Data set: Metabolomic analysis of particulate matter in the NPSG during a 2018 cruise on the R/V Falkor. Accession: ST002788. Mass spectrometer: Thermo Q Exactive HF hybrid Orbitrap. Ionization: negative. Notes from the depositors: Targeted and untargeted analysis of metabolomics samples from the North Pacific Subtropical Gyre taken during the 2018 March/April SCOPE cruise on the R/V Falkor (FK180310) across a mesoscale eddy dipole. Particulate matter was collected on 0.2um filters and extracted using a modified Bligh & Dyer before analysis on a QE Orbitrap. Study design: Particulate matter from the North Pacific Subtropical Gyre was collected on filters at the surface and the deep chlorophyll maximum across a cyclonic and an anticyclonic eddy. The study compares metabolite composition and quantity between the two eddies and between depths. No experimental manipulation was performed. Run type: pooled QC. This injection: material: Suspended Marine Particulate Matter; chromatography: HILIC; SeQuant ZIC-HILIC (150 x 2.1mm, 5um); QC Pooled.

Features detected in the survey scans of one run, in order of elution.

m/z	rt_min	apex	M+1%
150.055	3.22	1.0e5	-
60.869	3.23	4.8e5	-
239.140	3.23	1.1e5	-
61.017	3.25	5.9e5	-
299.114	3.25	1.2e5	-
165.019	3.28	1.6e5	-
261.097	3.29	2.2e5	-
78.918	3.29	1.4e5	-
199.097	3.29	1.1e5	-
185.118	3.29	9.9e4	-
299.150	3.31	1.6e5	-
301.166	3.31	1.1e5	-
293.161	3.31	8.6e4	-
85.998	3.32	1.3e5	-
343.176	3.34	1.3e5	-
325.184	3.34	1.0e5	-
257.140	3.36	1.6e5	-
148.923	3.36	1.2e5	-
84.008	3.37	1.7e5	-
247.082	3.37	7.9e4	-
99.044	3.39	3.2e5	-
227.324	3.39	2.1e5	-
319.140	3.39	1.3e5	-
194.076	3.40	2.3e5	-
359.172	3.40	1.3e5	-
60.870	3.42	6.1e5	-
375.203	3.42	2.0e5	-
331.140	3.42	1.5e5	-
61.011	3.42	1.4e5	-
290.133	3.42	1.3e5	-
203.056	3.42	9.1e4	-
249.098	3.43	1.7e5	-
169.086	3.43	1.4e5	-
214.080	3.43	1.1e5	-
215.165	3.45	1.3e5	-
124.051	3.46	2.2e5	-
60.974	3.46	1.5e5	-
329.161	3.46	1.4e5	-
124.998	3.46	1.3e5	-
349.187	3.46	1.2e5	-
171.067	3.48	5.8e5	-
134.035	3.48	5.7e5	-
157.051	3.48	5.5e5	-
123.055	3.48	5.3e5	-
82.029	3.48	5.2e5	-
148.051	3.48	5.1e5	-
92.024	3.48	5.0e5	-
82.040	3.48	4.3e5	-
68.013	3.48	4.2e5	-
175.061	3.48	3.9e5	-
65.013	3.48	3.8e5	-
186.078	3.48	3.4e5	-
163.062	3.48	3.4e5	-
147.067	3.48	3.3e5	-
110.035	3.48	2.9e5	-
138.066	3.48	2.7e5	-
173.082	3.48	2.7e5	-
96.056	3.48	2.3e5	-
125.035	3.48	2.0e5	-
95.024	3.48	1.9e5	-
299.113	3.48	1.2e5	-
89.023	3.48	1.1e5	-
122.060	3.48	8.6e4	-
285.135	3.49	1.8e5	-
299.150	3.49	1.1e5	-
61.036	3.51	2.3e5	-
277.166	3.51	1.3e5	-
349.151	3.51	1.1e5	-
261.135	3.52	1.3e5	-
139.031	3.52	1.2e5	-
186.006	3.54	3.2e5	-
363.167	3.54	1.6e5	-
172.976	3.54	7.9e4	-
225.113	3.55	1.5e5	-
137.940	3.55	1.4e5	-
359.172	3.55	9.5e4	-
213.113	3.55	8.1e4	-
60.979	3.57	1.5e5	-
189.113	3.57	1.1e5	-
117.055	3.57	9.0e4	-
157.086	3.58	1.2e5	-
61.009	3.60	1.7e5	-
227.201	3.60	1.2e5	-
319.140	3.60	1.0e5	-
213.149	3.61	4.5e5	-
61.027	3.61	2.9e5	-
110.975	3.63	4.3e5	-
227.326	3.63	1.5e5	-
60.974	3.65	2.1e5	-
199.097	3.66	1.6e5	-
205.160	3.66	1.3e5	-
78.918	3.66	1.3e5	-
293.124	3.66	1.1e5	-
299.114	3.66	1.1e5	-
60.957	3.68	2.0e5	-
162.066	3.68	1.7e5	-
373.187	3.68	1.5e5	-
60.870	3.69	4.4e5	-
249.098	3.69	1.4e5	-
119.034	3.69	1.3e5	-
